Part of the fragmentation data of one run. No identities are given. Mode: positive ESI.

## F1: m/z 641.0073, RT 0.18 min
mass/charge: 338.8372 352.0548 434.9135 502.9112 550.9798 552.7881 585.8514 602.0272 622.0303
Int.: 64 50 50 44 67 47 44 58 100

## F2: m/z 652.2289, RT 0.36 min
mass/charge: 185.0372 337.1054 338.1135 339.1053 515.3512 520.7228 573.9055 577.9466 590.9077 602.6932
Int.: 7 100 22 11 8 8 10 14 9 8

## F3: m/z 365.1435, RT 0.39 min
mass/charge: 214.8910 250.9747 251.0477 259.8924 280.9757 283.0197 301.1465 334.0899 341.2258 347.2560
Int.: 57 61 89 75 61 75 82 89 100 82

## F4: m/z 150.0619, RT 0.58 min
mass/charge: 90.9730 111.0078 123.0387 123.0872 131.9975
Int.: 100 96 75 89 82

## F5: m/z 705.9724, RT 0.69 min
mass/charge: 496.7563 529.8450 547.0321 562.7869 578.7302 602.0416 620.7560 644.0101 644.5074 645.0101
Int.: 2 2 3 3 3 3 3 100 2 15

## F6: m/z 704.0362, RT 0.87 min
mass/charge: 365.1399 397.1019 401.8856 538.8107 553.9021 622.0169 644.0109 644.2860 645.0116 650.0404
Int.: 3 3 4 4 5 4 100 5 11 6

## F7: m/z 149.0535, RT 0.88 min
mass/charge: 104.0063 105.0269 121.0943 130.0074 131.9995 132.0161 149.0573
Int.: 6 14 5 7 6 5 100

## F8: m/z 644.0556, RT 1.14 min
mass/charge: 83.0147 474.7970 497.8041 499.9583 508.8114 560.5883 602.0129 622.0482 639.9768 641.0009
Int.: 17 16 25 20 17 19 23 27 16 100

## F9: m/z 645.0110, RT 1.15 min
mass/charge: 268.9447 306.9869 420.9393 442.7586 531.7889 568.8392 591.9691 611.1366 642.0068 645.0103
Int.: 16 13 16 14 13 15 17 14 16 100

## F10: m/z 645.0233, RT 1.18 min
mass/charge: 118.9016 352.9399 478.8189 502.2716 533.7350 582.8407 603.0266 616.1121 622.0079 642.3708
Int.: 100 28 29 22 23 22 35 26 38 23

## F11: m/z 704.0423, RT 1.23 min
mass/charge: 365.1268 391.1930 425.7725 448.7677 544.9412 598.7044 640.9656 644.0107 644.0824 645.0118
Int.: 4 4 7 4 4 4 4 100 12 11

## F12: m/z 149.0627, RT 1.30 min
mass/charge: 105.0210 118.9587 127.0293 130.0068 130.9576 137.0445 137.9875
Int.: 100 50 42 50 40 70 75

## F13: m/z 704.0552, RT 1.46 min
mass/charge: 508.8964 509.7553 542.8691 562.0023 580.6418 591.8082 623.7814 624.8777 644.0097 645.0108
Int.: 4 4 5 5 3 4 4 4 100 15

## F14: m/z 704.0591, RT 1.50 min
mass/charge: 446.9818 492.0853 514.7639 519.8600 563.3365 601.9703 634.6996 643.9160 644.0161 645.0169
Int.: 5 5 4 5 5 4 5 6 100 16

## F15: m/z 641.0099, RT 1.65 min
mass/charge: 428.1082 490.8589 515.0112 521.6970 543.9768 564.8744 586.0374 602.0167 603.0068 638.0095
Int.: 34 41 30 38 30 28 38 100 52 30

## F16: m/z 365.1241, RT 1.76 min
mass/charge: 212.9869 230.8702 275.8904 280.9417 285.0825 305.8653 323.8721 324.8922 337.2011 347.9214
Int.: 56 78 66 66 53 81 66 62 75 100

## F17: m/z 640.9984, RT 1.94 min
mass/charge: 82.9373 349.0030 381.1374 394.6985 428.8960 478.3317 485.8240 499.7787 601.9943 641.0002
Int.: 50 39 33 38 36 50 39 47 52 100

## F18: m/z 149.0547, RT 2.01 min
mass/charge: 98.9978 112.0062 128.0129 146.0645 149.0566
Int.: 5 5 4 7 100

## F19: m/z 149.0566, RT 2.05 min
mass/charge: 105.0303 132.0026 149.0560
Int.: 15 5 100

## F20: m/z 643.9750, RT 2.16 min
mass/charge: 456.9608 535.6960 592.4301 601.6934 602.0325 603.0458 612.4957 639.9977 641.0141 642.0217
Int.: 23 22 34 34 81 46 22 22 100 36

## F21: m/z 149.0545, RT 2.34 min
mass/charge: 105.0285 130.0063 131.9962 149.0561
Int.: 9 5 6 100

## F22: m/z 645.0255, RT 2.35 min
mass/charge: 454.9314 456.7830 508.8325 510.8549 541.0126 566.8422 569.7898 622.9727 624.9936 645.0231
Int.: 41 35 32 34 32 32 32 62 34 100

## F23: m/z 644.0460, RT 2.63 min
mass/charge: 169.0217 291.9456 411.7279 502.2573 512.2080 522.5696 543.7759 550.2310 602.0226 641.0107
Int.: 27 25 23 25 23 28 26 24 55 100

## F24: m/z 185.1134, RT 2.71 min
mass/charge: 84.9561 112.9478 116.9922 125.9870 131.9703 148.0770 156.1355 178.9675 183.1170 185.1138
Int.: 8 9 8 10 8 8 16 11 10 100

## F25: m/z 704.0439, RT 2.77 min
mass/charge: 134.9991 320.9863 329.9463 386.2635 457.8633 525.8520 615.3727 644.0135 645.0216 646.0090
Int.: 7 12 7 7 9 8 8 100 35 12

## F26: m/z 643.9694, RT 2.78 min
mass/charge: 241.1562 311.0199 455.3587 481.9719 529.7621 602.0200 602.0622 631.1842 641.0037 641.5043
Int.: 18 19 22 18 23 41 20 20 100 31

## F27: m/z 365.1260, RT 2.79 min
mass/charge: 177.1214 195.0300 214.8976 232.9724 242.9460 268.0698 321.1280 325.0652 332.0506 361.3557
Int.: 33 44 33 67 39 41 67 63 50 100

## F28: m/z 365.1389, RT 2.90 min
mass/charge: 167.9668 226.9815 233.0805 243.1026 305.0761 305.9290 317.9259 338.9087 339.0992 365.1367
Int.: 13 8 7 9 7 7 10 7 7 100

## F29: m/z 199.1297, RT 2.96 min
mass/charge: 105.0313 133.9595 146.9601 173.9668 174.9757 176.9637 199.1290
Int.: 7 8 5 6 12 12 100

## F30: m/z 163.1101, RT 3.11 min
mass/charge: 102.9640 105.0288 128.0511 137.0532 140.0546 151.0601 163.1083
Int.: 65 80 45 40 29 100 85

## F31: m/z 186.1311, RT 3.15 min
mass/charge: 75.0194 93.0364 127.0960 135.0790 144.9903 161.9685 161.9909 163.1131 181.1236 186.1275
Int.: 23 13 11 11 15 11 11 100 46 12

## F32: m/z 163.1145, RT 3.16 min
mass/charge: 95.0019 98.9509 116.9895 137.0526 137.1188 140.0046 150.1049 153.0615 163.1126
Int.: 59 24 26 100 21 20 27 32 42

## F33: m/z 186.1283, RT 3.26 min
mass/charge: 84.9536 127.0883 136.9483 145.1000 163.0079 163.1130 164.1282 174.9717 181.1222 186.1261
Int.: 7 21 8 37 10 100 7 8 43 27

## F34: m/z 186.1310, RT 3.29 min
mass/charge: 127.0895 145.1007 146.1012 146.9608 156.9555 163.0188 163.1124 181.0127 181.1212 181.9453
Int.: 17 17 8 10 9 9 100 8 21 10

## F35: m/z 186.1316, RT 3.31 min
mass/charge: 75.0219 93.0314 127.0855 145.1012 163.0019 163.1135 164.1165 181.1235 181.9321 186.1297
Int.: 8 9 10 13 9 100 10 57 9 19

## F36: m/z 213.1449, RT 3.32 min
mass/charge: 149.0566 149.1287 149.9362 150.0605 152.9323 168.9437 193.0029 203.0000 213.1462
Int.: 7 7 7 8 5 8 9 8 100

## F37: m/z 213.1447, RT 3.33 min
mass/charge: 81.0651 132.8862 149.0582 149.9374 172.9533 190.9932 199.0314 207.9587 211.0625 213.1453
Int.: 7 6 11 8 6 6 8 5 10 100

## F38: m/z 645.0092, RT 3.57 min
mass/charge: 137.0027 291.0255 293.1129 337.1145 411.0146 455.0666 482.0338 541.4225 557.8254 645.0013
Int.: 67 51 58 100 80 49 51 80 56 89

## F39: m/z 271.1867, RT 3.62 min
mass/charge: 189.9408 219.1413 249.1138 266.9992 268.9527 271.1871
Int.: 6 7 4 4 5 100

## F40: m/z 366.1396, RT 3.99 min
mass/charge: 188.9770 216.0206 243.1052 345.0076 366.1379
Int.: 17 24 16 25 100

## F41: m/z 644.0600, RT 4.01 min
mass/charge: 239.1391 250.9018 274.0551 384.8273 405.0607 487.4866 549.4501 554.9534 565.1289 641.0032
Int.: 47 42 42 44 47 45 47 49 49 100

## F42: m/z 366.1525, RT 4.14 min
mass/charge: 154.0868 193.0173 243.0942 247.1295 290.8802 305.0474 307.1548 324.9358 327.9055 364.1501
Int.: 62 62 52 55 67 67 100 69 62 60

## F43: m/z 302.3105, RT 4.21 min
mass/charge: 95.0461 136.9591 182.0784 187.0548 221.1902 251.1220 279.8378 284.2856 290.0345 300.2438
Int.: 52 60 70 100 65 65 60 50 65 50

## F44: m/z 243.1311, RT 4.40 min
mass/charge: 186.9954 202.9332 210.9211 218.9422 225.1499 226.0992 230.0743 238.9179 239.9266
Int.: 33 55 35 38 45 29 100 40 38

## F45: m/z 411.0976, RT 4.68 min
mass/charge: 161.1004 167.0560 168.8941 229.0832 257.0826 296.1035 357.2796 369.9664 371.1608 411.0945
Int.: 6 8 6 5 7 5 6 6 6 100

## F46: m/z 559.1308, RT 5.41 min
mass/charge: 135.9340 223.0591 224.0602 225.0650 277.8589 373.1051 375.0829 516.8580 544.6113 559.1297
Int.: 2 3 7 2 2 3 2 3 3 100

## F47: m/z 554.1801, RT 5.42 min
mass/charge: 223.0609 225.0374 297.0854 299.0569 355.0691 357.0670 371.1019 372.0992 550.6223 551.6323
Int.: 49 33 20 35 80 25 100 20 20 75

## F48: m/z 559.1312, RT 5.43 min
mass/charge: 207.0341 223.0615 224.0589 300.0599 357.0642 371.0983 372.0995 373.1076 524.5076 559.1317
Int.: 1 2 2 1 2 2 2 9 1 100

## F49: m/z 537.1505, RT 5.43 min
mass/charge: 223.0625 225.0526 285.0108 286.0124 299.0607 355.0677 356.0687 371.0998 372.1020 373.1016
Int.: 99 21 23 21 27 88 24 100 27 28

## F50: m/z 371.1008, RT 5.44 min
mass/charge: 267.0002 281.0543 285.0093 285.0439 303.0190 355.0723 356.0738 357.0629 358.0691 371.0968
Int.: 12 12 40 11 10 100 23 32 11 15

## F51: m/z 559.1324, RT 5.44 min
mass/charge: 224.0688 287.9924 299.0835 321.0966 357.0767 372.0906 373.1059 483.7686 515.2912 559.1338
Int.: 3 2 3 3 6 2 3 4 2 100

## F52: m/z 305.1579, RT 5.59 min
mass/charge: 121.1017 254.9017 258.8592 264.8827 280.9018 303.1372 305.1546
Int.: 13 6 5 6 8 7 100

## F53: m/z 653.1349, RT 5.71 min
mass/charge: 99.0739 157.0950 159.1292 192.9105 215.1474 233.1778 293.1166 337.1037 338.1108 339.1061
Int.: 7 9 8 10 13 10 12 100 27 9

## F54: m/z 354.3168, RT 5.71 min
mass/charge: 89.0370 91.9604 113.0740 132.0853 147.0811 243.2117 313.3020 331.3033 332.3057 354.3201
Int.: 15 12 13 8 10 8 17 100 41 52

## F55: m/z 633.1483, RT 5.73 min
mass/charge: 223.0588 225.0538 355.0681 357.0710 371.0938 372.1034 373.0972 374.0898 447.1168 633.1503
Int.: 7 3 4 4 3 3 9 3 4 100

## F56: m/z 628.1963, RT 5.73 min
mass/charge: 223.0624 285.0099 297.0810 299.0603 355.0696 356.0727 371.1033 372.0996 373.0950 445.1318
Int.: 48 17 26 32 100 22 97 28 19 20

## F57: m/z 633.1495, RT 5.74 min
mass/charge: 223.0621 224.0620 355.0685 357.0681 371.1035 372.1062 373.0998 374.1002 447.1163 633.1505
Int.: 6 4 3 10 9 5 15 4 5 100

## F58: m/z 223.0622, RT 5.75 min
mass/charge: 153.9768 154.9554 155.9719 187.9607 193.9896 200.9718 207.0018 208.9583 211.2039 223.0626
Int.: 14 14 49 15 15 54 15 12 25 100

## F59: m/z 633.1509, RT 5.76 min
mass/charge: 177.0108 223.0602 286.0096 355.0714 357.0629 371.1007 372.1066 373.0929 529.6198 633.1493
Int.: 3 3 5 5 7 7 5 5 3 100

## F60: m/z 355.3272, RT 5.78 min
mass/charge: 75.0217 79.0172 103.0483 131.0845 313.2962 315.2876 331.3028 332.3071 349.3086 355.3253
Int.: 13 7 9 21 28 9 100 17 18 17

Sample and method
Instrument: maXis
Study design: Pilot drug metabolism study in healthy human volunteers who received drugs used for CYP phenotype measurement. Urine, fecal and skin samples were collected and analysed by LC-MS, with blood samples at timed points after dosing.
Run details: run type: blank
Title: DrugMetabolism
Keywords: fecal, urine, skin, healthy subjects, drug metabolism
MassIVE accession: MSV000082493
